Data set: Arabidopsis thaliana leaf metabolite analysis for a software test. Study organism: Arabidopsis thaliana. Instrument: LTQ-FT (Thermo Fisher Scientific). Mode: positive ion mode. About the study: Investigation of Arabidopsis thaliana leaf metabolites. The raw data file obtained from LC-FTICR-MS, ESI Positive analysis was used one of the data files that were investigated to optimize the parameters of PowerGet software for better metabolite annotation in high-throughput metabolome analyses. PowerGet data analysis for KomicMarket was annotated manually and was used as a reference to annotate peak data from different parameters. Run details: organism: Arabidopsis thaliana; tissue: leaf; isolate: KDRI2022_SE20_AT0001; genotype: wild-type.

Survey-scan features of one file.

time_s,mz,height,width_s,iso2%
186,1217.555,2.4e4,26,-
186,821.406,1.7e4,16,-
186,625.277,1.4e4,33,-
186,540.613,1.2e4,14,-
190,1125.687,2.3e4,49,-
200,376.042,8.1e4,8,-
200,310.000,6.3e4,8,-
200,308.004,5.2e4,8,-
200,1123.719,4.6e4,8,-
209,235.181,1.0e5,8,-
211,377.042,1.9e4,17,-
213,236.184,2.9e4,9,-
213,235.177,2.8e4,23,-
219,309.004,1.4e4,15,-
234,608.268,1.2e4,18,-
242,376.035,1.0e5,8,90
242,380.032,1.0e5,8,4
242,810.369,7.3e4,8,-
242,540.612,6.5e4,11,-
242,311.995,6.1e4,8,-
242,1101.698,5.1e4,8,23
242,307.998,4.9e4,13,-
242,235.177,4.7e4,16,-
242,1118.724,4.2e4,8,28
242,1217.556,3.4e4,8,-
242,304.641,3.2e4,11,-
242,625.276,2.9e4,8,-
242,380.029,2.3e4,8,-
242,309.991,2.3e4,8,-
242,821.406,2.1e4,8,-
242,188.019,1.7e4,8,-
242,818.916,1.3e4,17,-
242,405.460,1.3e4,19,-
242,405.209,1.3e4,17,-
249,308.003,7.2e4,15,-
249,309.999,7.0e4,13,-
249,811.434,4.8e4,15,-
249,304.645,1.3e4,14,-
256,607.266,5.1e4,17,-
258,309.998,6.5e4,13,23
258,236.184,3.5e4,13,-
258,235.176,2.6e4,13,-
264,308.003,8.0e4,12,-
272,810.399,5.9e4,16,-
272,378.032,5.5e4,29,89
272,235.177,4.0e4,26,-
272,810.369,3.9e4,10,-
272,311.995,3.1e4,22,-
272,307.998,3.1e4,10,-
272,376.028,2.2e4,14,-
272,304.641,1.4e4,12,-
290,1123.681,9.9e4,14,22
290,380.032,9.8e4,16,-
290,376.034,8.9e4,12,-
290,1101.699,5.1e4,14,25
290,311.995,4.6e4,16,-
290,540.614,4.2e4,13,-
290,607.266,3.9e4,14,-
290,307.998,3.6e4,18,-
290,1118.727,3.6e4,16,35
290,1217.557,3.5e4,14,39
290,625.276,2.8e4,8,-
290,304.642,2.5e4,11,-
290,378.025,2.2e4,14,-
290,405.209,1.6e4,13,-
290,821.407,1.5e4,14,-
290,309.991,1.4e4,14,-
290,1123.591,1.3e4,12,-
290,382.029,1.3e4,8,-
295,235.177,3.7e4,14,-
297,540.614,5.3e4,8,-
297,812.423,1.3e4,5,-
297,811.903,1.2e4,16,-
314,167.013,8.1e4,21,-
314,410.949,5.5e4,10,-
319,151.035,9.6e4,9,-
319,208.036,6.4e4,38,-
330,198.042,6.7e4,23,-
334,185.023,8.6e4,15,-
338,342.976,7.2e4,7,-
344,287.162,1.0e5,9,-
348,325.844,3.5e4,6,-
348,539.622,2.2e4,8,-
350,846.575,9.4e4,6,-
350,644.661,7.8e4,6,-
350,442.764,7.6e4,6,-
350,612.725,7.1e4,6,-
350,543.713,6.3e4,6,-
350,426.795,5.5e4,5,-
350,242.864,4.9e4,6,-
350,545.711,4.6e4,6,-
350,309.870,4.2e4,6,-
350,444.763,3.3e4,6,-
350,139.915,2.7e4,5,-
350,180.941,2.2e4,7,-
351,378.034,1.8e4,11,-
355,235.180,4.9e4,9,-
356,455.116,4.6e4,9,-
356,455.111,1.5e4,7,-
364,148.059,1.4e4,8,-
366,148.061,4.3e4,8,-
370,652.218,4.7e4,10,-
370,608.240,1.8e4,8,-
370,343.121,1.5e4,12,-
372,343.124,9.5e4,8,-
372,543.132,7.2e4,8,-
372,325.113,5.8e4,10,-
372,522.197,5.0e4,10,-
372,527.158,3.0e4,8,-
372,198.185,1.6e4,12,-
372,343.115,1.3e4,8,-
372,686.243,1.3e4,10,-
377,864.319,3.8e4,6,-
377,490.177,2.9e4,12,-
377,294.263,2.0e4,8,-
377,432.171,1.4e4,14,-
378,381.079,7.8e4,8,-
378,360.148,6.5e4,14,-
378,685.240,5.5e4,12,-
378,702.253,5.4e4,8,-
378,786.181,1.4e4,8,-
378,404.176,1.3e4,12,-
380,723.196,6.0e4,8,-
380,707.221,5.7e4,8,-
380,365.106,3.5e4,12,-
380,360.141,2.7e4,10,-
380,723.182,1.6e4,8,-
380,707.208,1.2e4,14,-
380,249.202,1.2e4,31,-
383,364.269,2.6e4,8,-
385,235.180,6.9e4,18,-
385,198.185,1.5e4,10,-
386,249.206,5.6e4,10,-
386,264.071,1.8e4,10,-
392,249.206,5.7e4,43,-
394,235.181,8.7e4,13,-
394,294.264,3.0e4,15,-
394,198.185,2.0e4,19,-
396,235.176,1.5e4,20,-
398,235.180,8.0e4,7,-
400,238.038,1.7e4,7,-
403,256.082,4.6e4,9,-
403,810.414,1.6e4,17,-
407,609.295,1.3e4,17,-
409,455.077,7.3e4,8,-
409,378.025,1.8e4,17,-
411,146.063,9.2e4,10,-
411,146.062,2.0e4,10,-
416,235.180,7.4e4,17,-
416,207.159,1.4e4,23,-
418,380.032,3.0e4,33,-
420,210.061,4.3e4,9,-
420,230.990,3.4e4,18,-
420,402.087,2.5e4,7,-
420,404.034,2.1e4,9,-
420,377.041,2.1e4,38,-
420,423.017,1.9e4,5,-
421,615.035,8.7e4,14,-
421,807.061,7.8e4,12,-
421,215.016,3.9e4,12,-
421,599.058,3.3e4,11,-
421,378.032,3.2e4,69,-
421,807.046,1.9e4,12,-
423,615.025,2.8e4,14,-
423,308.021,2.1e4,12,-
425,407.030,2.1e4,11,-
427,423.008,2.1e4,14,-
430,380.032,3.1e4,21,-
430,294.264,1.7e4,7,-
432,249.206,4.5e4,21,-
432,163.090,2.3e4,21,-
432,378.025,1.4e4,32,-
434,378.035,9.6e4,76,-
434,377.041,1.9e4,18,-
442,224.186,2.4e4,32,-
442,191.121,1.6e4,18,-
444,266.233,8.1e4,33,-
444,379.038,1.3e4,19,-
448,182.081,1.7e4,14,-
450,266.233,8.8e4,11,-
451,377.041,1.5e4,7,-
457,236.184,2.6e4,87,-
457,294.264,2.4e4,31,-
457,379.038,1.4e4,20,-
459,266.233,9.1e4,50,-
462,224.186,1.8e4,9,-
466,294.264,2.1e4,18,-
466,249.206,1.9e4,13,-
471,377.041,1.9e4,20,-
475,379.038,1.8e4,13,-
477,249.206,1.8e4,19,-
479,236.184,1.9e4,15,-
479,378.025,1.2e4,33,-
483,224.186,1.7e4,16,-
483,198.185,1.3e4,55,-
485,377.041,2.1e4,13,-
486,294.264,2.1e4,13,-
488,379.038,1.8e4,25,-
492,377.041,2.0e4,11,-
494,249.206,1.8e4,20,-
